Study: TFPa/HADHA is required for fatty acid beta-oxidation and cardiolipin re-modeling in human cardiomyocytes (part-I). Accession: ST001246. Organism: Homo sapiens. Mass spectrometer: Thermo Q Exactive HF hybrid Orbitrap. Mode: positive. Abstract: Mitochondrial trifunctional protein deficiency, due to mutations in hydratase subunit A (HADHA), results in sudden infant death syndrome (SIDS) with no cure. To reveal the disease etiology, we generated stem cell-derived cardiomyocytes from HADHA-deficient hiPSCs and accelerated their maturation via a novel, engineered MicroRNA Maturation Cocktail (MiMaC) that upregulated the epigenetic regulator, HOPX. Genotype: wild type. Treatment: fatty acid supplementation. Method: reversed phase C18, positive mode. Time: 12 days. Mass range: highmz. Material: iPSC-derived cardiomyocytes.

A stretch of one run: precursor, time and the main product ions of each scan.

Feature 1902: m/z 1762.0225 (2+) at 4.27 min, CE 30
100.3845 3
283.0193 5
286.9902 87
304.1911 5
304.2331 3
305.0004 5
485.2026 4
903.4965 100

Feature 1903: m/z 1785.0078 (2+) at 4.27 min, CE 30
268.9797 4
286.9904 100
287.9950 6
304.2054 13
305.0012 5
903.4908 30
904.4968 25
1785.0265 22

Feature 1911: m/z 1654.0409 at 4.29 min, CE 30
118.4421 7
120.9660 8
165.3850 7
197.0238 7
244.5971 9
277.8790 7
283.0186 100
297.6347 9
299.9502 8
304.2212 41
337.2726 7
339.2882 10
457.2281 57
459.2480 42
621.4761 24
627.1239 8
795.5117 44
881.5186 76

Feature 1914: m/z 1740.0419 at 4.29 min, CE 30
203.0527 4
265.0092 4
283.0190 100
304.2153 4
313.2735 7
599.5043 11
621.4844 26
881.5149 93

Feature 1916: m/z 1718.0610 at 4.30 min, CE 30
71.0856 4
81.0699 7
83.0856 4
85.1014 4
91.0538 4
95.0854 11
203.1795 4
283.0189 6
286.9946 4
304.2151 16
313.2732 39
366.8949 3
560.4551 3
599.5031 100

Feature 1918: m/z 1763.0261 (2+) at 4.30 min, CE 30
283.0203 8
286.9901 100
287.9929 8
304.2073 14
305.0012 4
599.5041 4
881.5131 3
903.4977 77
904.4998 65

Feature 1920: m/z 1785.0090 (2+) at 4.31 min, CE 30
87.5717 6
164.7971 4
286.9901 100
304.2026 28
304.2389 5
470.8540 5
713.6579 9
763.0287 6
903.4993 40
904.4942 28
1168.5042 6
1333.4290 6
1628.3478 5
1785.0198 35
2071.7317 5
2193.3845 7
3041.8477 7

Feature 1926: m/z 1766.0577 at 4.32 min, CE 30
79.0542 4
93.2580 4
107.7190 4
183.9332 4
203.0517 5
218.1203 4
283.0188 100
286.9901 31
304.1935 20
530.4494 4
621.4788 15
625.5143 4
647.5016 15
713.5536 4
713.6760 7
881.5122 42
907.5344 44
930.5106 6

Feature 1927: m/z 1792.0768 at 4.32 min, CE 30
265.0070 6
283.0190 100
284.0216 6
304.1989 5
339.2893 5
626.5197 6
647.4982 19
648.5048 11
907.5330 36
908.5322 34

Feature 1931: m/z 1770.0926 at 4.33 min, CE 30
79.0542 10
81.0699 18
83.0855 5
91.0544 20
93.0699 9
95.0855 16
97.1012 4
105.0698 12
107.0852 4
109.1013 4
119.0860 10
121.1013 13
133.1015 8
203.1798 4
304.2021 15
339.2901 42
625.5194 100
713.6768 4

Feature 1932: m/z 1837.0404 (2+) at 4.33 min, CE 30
286.9906 100
304.2087 12
305.0020 3
929.5048 21
930.5143 21
1240.6227 3
1353.0861 3
1837.0359 18
2589.3394 3

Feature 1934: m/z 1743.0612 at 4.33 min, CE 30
265.0096 3
283.0190 100
284.0218 6
304.1956 15
647.4987 5
648.5051 4
713.6413 5
857.5177 21
858.5201 18
907.5381 24
908.5336 28

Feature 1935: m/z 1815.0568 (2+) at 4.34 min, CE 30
268.9795 3
283.0185 14
286.9902 100
287.9957 7
304.2291 5
305.0004 5
485.2076 4
625.5162 3
647.4946 3
907.5204 10
908.5377 4
929.5134 64
930.5172 71

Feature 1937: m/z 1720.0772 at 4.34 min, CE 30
81.0698 16
95.0855 30
106.4265 10
121.1009 9
134.8226 8
142.7917 9
163.0517 10
304.2296 18
339.2875 18
347.4477 8
575.5027 100
576.5073 57
625.5157 54
626.5174 54
710.6071 15
1168.8959 9
1584.3945 9

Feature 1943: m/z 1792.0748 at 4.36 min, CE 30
203.0522 5
265.0075 6
283.0189 100
284.0217 7
304.2180 6
339.2878 6
625.5148 5
647.5023 16
648.5026 9
907.5263 33
908.5369 33

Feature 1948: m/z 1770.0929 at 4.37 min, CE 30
79.0539 7
81.0698 20
91.0541 12
93.0696 8
94.8973 6
95.0856 20
97.1014 7
107.0847 5
119.0853 10
121.1011 9
135.1168 6
179.4691 5
286.9896 10
304.2115 30
339.2907 39
340.2935 8
625.5181 100
626.5229 68

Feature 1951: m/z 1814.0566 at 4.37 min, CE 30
81.5426 3
85.1090 3
92.0211 3
103.5133 4
112.0479 4
115.4559 4
156.5240 3
178.8465 3
286.9901 100
287.9932 7
304.2245 10
521.0878 4
929.5123 41
930.5137 35
933.1719 4
1250.7299 4

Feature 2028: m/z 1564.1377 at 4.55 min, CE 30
86.0964 9
125.0002 4
184.0735 100
304.2237 4
782.5687 21
1564.1154 5

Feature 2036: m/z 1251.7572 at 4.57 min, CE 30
86.0967 2
139.0787 3
146.9820 3
226.0682 2
269.2838 2
304.1914 3
304.2288 4
341.8915 2
347.0949 2
530.8182 2
621.4906 2
724.5650 3
765.2471 2
812.5425 2
886.6236 48
1048.6746 7
1153.1106 2
1251.7521 100

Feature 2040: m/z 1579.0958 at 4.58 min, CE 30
86.0962 24
86.4536 4
93.0697 3
95.0859 4
146.9819 52
193.4811 4
200.8902 3
231.5655 3
304.2078 17
410.2657 4
599.5023 7
621.4821 41
716.3860 4
745.4802 36
804.5533 100
1429.3756 4

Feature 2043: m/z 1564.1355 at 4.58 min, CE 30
86.0963 11
125.0003 5
184.0734 100
304.2209 4
782.5692 23
1564.1246 3

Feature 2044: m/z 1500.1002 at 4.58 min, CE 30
86.0965 22
146.9816 22
184.0729 4
298.9755 3
304.1914 6
304.2315 5
493.8232 3
542.4901 87
666.4827 68
711.9177 3
725.5561 100

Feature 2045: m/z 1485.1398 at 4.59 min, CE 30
86.0965 9
124.9998 4
184.0734 100
703.5745 4
782.5687 7

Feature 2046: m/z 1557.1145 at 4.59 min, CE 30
78.7983 5
86.0964 12
184.0734 100
209.6955 5
218.2861 5
304.1931 14
432.2959 6
542.4946 12
666.4844 10
782.5666 20
929.6679 7

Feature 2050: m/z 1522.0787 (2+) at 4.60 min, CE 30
86.0965 21
89.2966 3
105.6826 3
141.1081 3
146.9820 16
184.0735 17
200.0164 3
202.0809 3
304.2147 19
542.4911 100
666.4823 90
711.8885 5
725.5571 100
819.5042 8
1333.1117 4
1522.0796 41
1565.0056 4
2754.2212 5

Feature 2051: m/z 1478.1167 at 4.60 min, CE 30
86.0964 8
184.0735 100
304.2129 7
703.5693 7

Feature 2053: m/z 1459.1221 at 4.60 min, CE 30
86.0964 10
124.9999 5
184.0733 100
703.5746 6
756.5535 10
1459.1161 5

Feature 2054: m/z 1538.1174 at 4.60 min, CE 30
86.0965 12
124.9998 6
184.0734 100
185.0759 3
304.2008 6
756.5493 8
782.5638 10

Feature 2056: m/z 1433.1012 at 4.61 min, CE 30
86.0965 10
124.9999 5
184.0735 100
703.5751 8
730.5383 9
1433.1063 5

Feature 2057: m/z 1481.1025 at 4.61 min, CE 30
71.0730 5
86.0965 43
146.9820 43
184.0733 43
185.0777 4
186.0753 3
198.0903 5
304.1975 16
304.2361 6
542.4913 84
595.4716 26
666.4813 61
719.4604 17
725.5573 100
726.5645 3
778.5343 62
1147.4213 4
1311.6049 4

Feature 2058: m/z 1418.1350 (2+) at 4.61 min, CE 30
86.0965 17
104.1071 5
184.0734 100
185.0766 6
198.0898 5
304.1978 6
542.4911 13
543.4938 5
666.4848 12
667.4869 8
703.5705 8
725.5545 18
726.5591 8
1066.3580 4

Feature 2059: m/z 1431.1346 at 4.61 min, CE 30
86.0965 62
146.9817 48
184.0735 22
304.1950 18
304.2308 8
542.4910 72
543.4938 100
544.4987 79
545.4974 18
666.4829 45
667.4833 76
668.4907 62
669.4883 22
710.6488 8
725.5607 38
726.5610 94
727.5623 95
728.5590 28

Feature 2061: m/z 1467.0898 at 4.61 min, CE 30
86.0966 7
184.0735 100
304.2208 4
703.5705 8

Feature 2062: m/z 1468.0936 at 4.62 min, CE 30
86.0964 10
124.9998 4
184.0735 100
185.0766 6
304.2157 6
666.4800 4
703.5770 4
704.5721 4
725.5543 4

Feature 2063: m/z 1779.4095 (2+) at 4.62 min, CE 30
86.0964 28
146.9817 15
198.0892 7
304.1928 5
542.4908 100
543.4939 33
666.4831 88
667.4865 34
725.5563 91
726.5605 35
727.5609 5
1428.1187 22
1429.1288 24
1430.1251 5

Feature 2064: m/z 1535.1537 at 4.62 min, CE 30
86.0965 10
124.9996 5
184.0734 100
185.0768 5
304.2256 3
832.5825 4
833.5804 5

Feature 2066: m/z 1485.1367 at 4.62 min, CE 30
86.0965 9
124.9998 4
184.0735 100
703.5745 8
782.5692 10
1485.1270 3

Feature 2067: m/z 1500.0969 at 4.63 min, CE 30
74.4880 3
86.0964 23
97.6885 3
122.8920 3
146.9815 21
184.0738 41
283.3052 3
304.1895 12
304.2317 7
528.9810 3
542.3988 6
542.4897 75
666.4858 53
713.6765 5
725.5559 100
794.9226 4
922.0929 4
1500.1121 4

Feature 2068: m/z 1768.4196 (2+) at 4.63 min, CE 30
86.0964 13
125.0000 4
146.9819 3
184.0735 100
185.0777 5
198.0894 4
542.4917 18
543.4947 7
666.4837 20
667.4860 7
703.5737 9
704.5735 5
725.5563 19
726.5571 9
1406.1327 6
1407.1486 6
1428.1176 6
1429.1201 6

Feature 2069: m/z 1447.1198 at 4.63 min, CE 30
86.0966 11
124.9999 5
184.0734 100
185.0769 6
542.4936 3
703.5715 4
704.5782 4
725.5542 4
744.5498 5
745.5568 5

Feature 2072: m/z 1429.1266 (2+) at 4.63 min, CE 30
71.0730 4
86.0964 32
146.9816 28
198.0889 6
502.4985 4
542.4905 92
543.4938 62
666.4829 71
667.4863 50
725.5568 100
726.5596 86
1429.1274 35

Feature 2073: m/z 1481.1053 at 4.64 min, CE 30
86.0965 58
146.9821 52
184.0729 21
198.0894 19
304.2015 24
542.4914 89
543.4936 67
595.4700 31
596.4725 19
666.4860 78
667.4866 44
711.7983 7
719.4632 18
720.4622 18
725.5567 100
726.5617 86
778.5322 58
779.5400 51

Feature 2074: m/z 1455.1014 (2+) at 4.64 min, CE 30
86.0964 42
146.9817 37
184.0732 82
185.0764 8
304.1988 12
542.4896 83
543.4941 22
569.4523 6
666.4847 82
667.4841 18
725.5558 100
726.5635 25
752.5119 16
778.5246 17
1429.1046 5
1455.0914 16
1481.0803 7
1482.0624 6

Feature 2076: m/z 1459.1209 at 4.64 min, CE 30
86.0964 10
124.9999 5
184.0734 100
703.5749 6
756.5533 8
1459.1215 3

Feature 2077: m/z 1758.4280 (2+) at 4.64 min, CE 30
86.0965 8
125.0000 4
184.0734 100
185.0769 4
304.2234 5
703.5753 6
1406.1223 5
1407.1387 7

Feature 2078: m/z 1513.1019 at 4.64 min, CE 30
86.0966 10
124.9999 5
184.0734 100
185.0764 6
304.2128 8
542.4893 6
725.5592 6
756.5521 11
757.5580 13
1513.0797 7

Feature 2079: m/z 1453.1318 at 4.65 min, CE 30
86.0965 10
124.9999 5
184.0734 100
304.2212 3
703.5729 6
750.5623 4
1453.1202 3

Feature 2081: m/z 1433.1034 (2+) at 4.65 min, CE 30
86.0965 7
104.1071 4
184.0734 100
703.5736 12
730.5384 9
913.6002 3
1433.1101 19

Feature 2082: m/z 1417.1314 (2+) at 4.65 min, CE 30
86.0964 15
104.1069 5
184.0734 100
198.0889 6
304.2071 9
542.4888 15
666.4817 16
667.4806 5
703.5724 9
725.5587 16
726.5598 7

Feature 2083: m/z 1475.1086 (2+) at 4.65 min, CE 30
86.0965 26
146.9816 25
184.0728 27
304.1988 29
304.2365 10
542.4904 86
588.7167 8
589.4824 10
666.4822 70
710.6008 9
725.5577 100
726.5524 12
772.5455 25
1039.5231 9
1472.7932 8
1475.1024 14
1545.6624 7
1572.8059 7

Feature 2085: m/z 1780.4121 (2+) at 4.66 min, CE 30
86.0966 30
146.9817 18
172.9557 3
198.0894 11
304.2118 15
542.3994 5
542.4904 100
543.4922 36
666.4828 96
667.4863 29
711.8872 5
725.5576 97
726.5609 44
1428.1248 26
1429.1252 27
2591.4961 3

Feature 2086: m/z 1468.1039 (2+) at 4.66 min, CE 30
86.0963 15
146.9817 4
184.0734 100
185.0761 3
304.1932 7
542.4931 19
666.4772 11
703.5739 4
704.5795 5
725.5560 21
726.5640 4
1236.3920 3
1255.1560 3
1468.0822 4
2509.6104 3

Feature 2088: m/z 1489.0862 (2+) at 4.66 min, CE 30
86.0965 35
146.9822 18
184.0734 82
185.0780 10
304.2050 42
306.8844 8
542.4926 80
543.4944 32
666.4837 62
667.4812 15
710.6144 10
725.5596 100
726.5583 39
727.5685 10
760.9473 14
1383.7509 10
2324.2544 10
2655.4087 9

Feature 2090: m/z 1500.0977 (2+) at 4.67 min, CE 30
86.0965 15
111.3883 4
121.4915 4
126.5282 4
146.9817 18
184.0730 20
304.1855 8
304.2235 19
401.8146 5
418.3961 4
481.5562 5
542.4882 60
590.6456 4
609.1971 5
666.4841 54
712.4019 6
725.5558 100
1052.2622 4

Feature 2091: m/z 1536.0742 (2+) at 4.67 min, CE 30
71.5465 5
86.0964 21
86.6407 5
121.0237 4
146.9818 10
147.4083 5
184.0734 53
304.2094 28
542.4887 45
557.7334 5
666.4832 55
712.2296 7
725.5588 100

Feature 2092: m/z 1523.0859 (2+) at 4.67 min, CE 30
127.1878 15
146.9818 17
184.0738 62
304.2073 73
490.8984 15
542.4890 100
543.4935 52
659.9139 15
666.4835 75
667.4855 27
669.8586 15
725.5554 62
726.5612 57
901.6721 17
1199.6461 15
1347.0521 15
1523.0748 17
2093.6445 15

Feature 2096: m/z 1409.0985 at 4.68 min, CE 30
86.0963 11
125.0001 6
184.0734 100
304.2162 3
703.5715 4
706.5391 6
1409.0946 3

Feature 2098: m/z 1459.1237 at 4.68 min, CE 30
86.0963 10
124.9996 3
184.0735 100
304.1907 5
304.2304 5
542.4900 4
703.5699 4
725.5578 3
756.5556 5

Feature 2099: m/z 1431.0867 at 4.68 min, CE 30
86.0967 47
146.9817 67
261.1275 6
304.2253 24
348.3882 6
350.1340 6
494.0612 7
523.4725 12
542.4890 91
545.4564 23
666.4822 71
669.4407 10
673.9965 6
725.5549 100
728.5176 61

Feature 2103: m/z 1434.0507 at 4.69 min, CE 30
80.9436 3
86.0964 24
146.9819 63
184.0729 4
198.0889 3
304.2061 10
523.4736 18
545.4540 30
669.4446 27
728.5201 100
1434.0480 24

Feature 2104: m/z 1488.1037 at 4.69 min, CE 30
86.0964 11
124.9995 7
184.0734 100
304.1955 5
706.5367 12
782.5723 11

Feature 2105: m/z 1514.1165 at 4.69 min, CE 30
86.0964 10
125.0001 5
146.9819 4
184.0734 100
185.0770 5
706.5377 9
808.5854 8
1514.1283 6

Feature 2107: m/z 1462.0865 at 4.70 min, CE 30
86.0966 13
125.0000 5
184.0734 100
304.2198 5
706.5353 12
756.5554 16
1462.1058 8

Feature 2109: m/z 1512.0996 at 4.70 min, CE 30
86.0965 16
124.9995 6
146.9817 5
184.0734 100
304.2138 5
706.5361 9
806.5649 10
1512.1082 7

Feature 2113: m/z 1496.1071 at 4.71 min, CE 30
86.0965 12
124.9998 6
184.0734 100
706.5369 9
790.5747 8

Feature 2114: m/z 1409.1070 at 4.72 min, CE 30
86.0964 10
124.9996 5
184.0735 100
304.2043 6
706.5358 7

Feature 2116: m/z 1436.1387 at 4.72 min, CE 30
86.0965 10
125.0000 5
146.9819 4
184.0734 100
185.0769 6
706.5416 4
707.5434 3

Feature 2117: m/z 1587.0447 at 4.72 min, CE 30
78.2330 11
86.0963 22
131.8213 10
146.9820 100
184.0736 14
226.7072 10
304.1910 21
304.2298 20
343.2461 10
523.4729 15
545.4515 49
669.4456 44
712.4064 14
725.1797 10
728.5197 92
863.2183 10
1461.5267 12
1587.0339 22

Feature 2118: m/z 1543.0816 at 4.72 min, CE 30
78.1911 5
86.0964 8
101.9451 6
151.7997 6
184.0735 100
185.4912 6
249.5324 6
289.4897 6
298.9749 6
304.1985 24
304.2332 7
367.0598 6
442.6407 6
552.2404 6
706.5299 23
710.6694 8
888.6661 6
1305.9323 6

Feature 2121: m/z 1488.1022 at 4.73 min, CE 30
86.0965 11
184.0735 100
304.1920 5
706.5308 4
782.5684 4
1488.0807 5

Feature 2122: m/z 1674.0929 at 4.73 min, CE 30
71.0856 8
79.0541 5
81.0700 12
83.0856 9
85.1010 6
91.0542 4
93.0697 4
95.0857 15
97.1012 7
107.0855 4
109.1012 9
121.1014 4
239.2376 3
265.2527 4
304.2031 4
577.5190 100
651.5347 23
652.5366 20

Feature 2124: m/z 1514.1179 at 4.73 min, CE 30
86.0965 11
184.0735 100
304.2022 15
706.5372 15
808.5871 15
1286.7452 3
1436.4025 3
1514.1089 4

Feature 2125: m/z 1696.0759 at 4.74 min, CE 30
120.9661 3
207.9979 3
265.0090 6
283.0188 100
304.2179 9
577.5236 13
599.4974 5
859.5302 42

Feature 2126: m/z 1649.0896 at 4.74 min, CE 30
73.2045 4
79.2550 4
82.3005 4
93.0697 4
95.0852 8
104.1067 4
109.0248 5
119.0853 6
158.9915 4
289.2286 4
304.2213 19
430.7589 4
627.5360 100
693.9542 4
850.2344 5
1128.9178 5
1504.2057 5
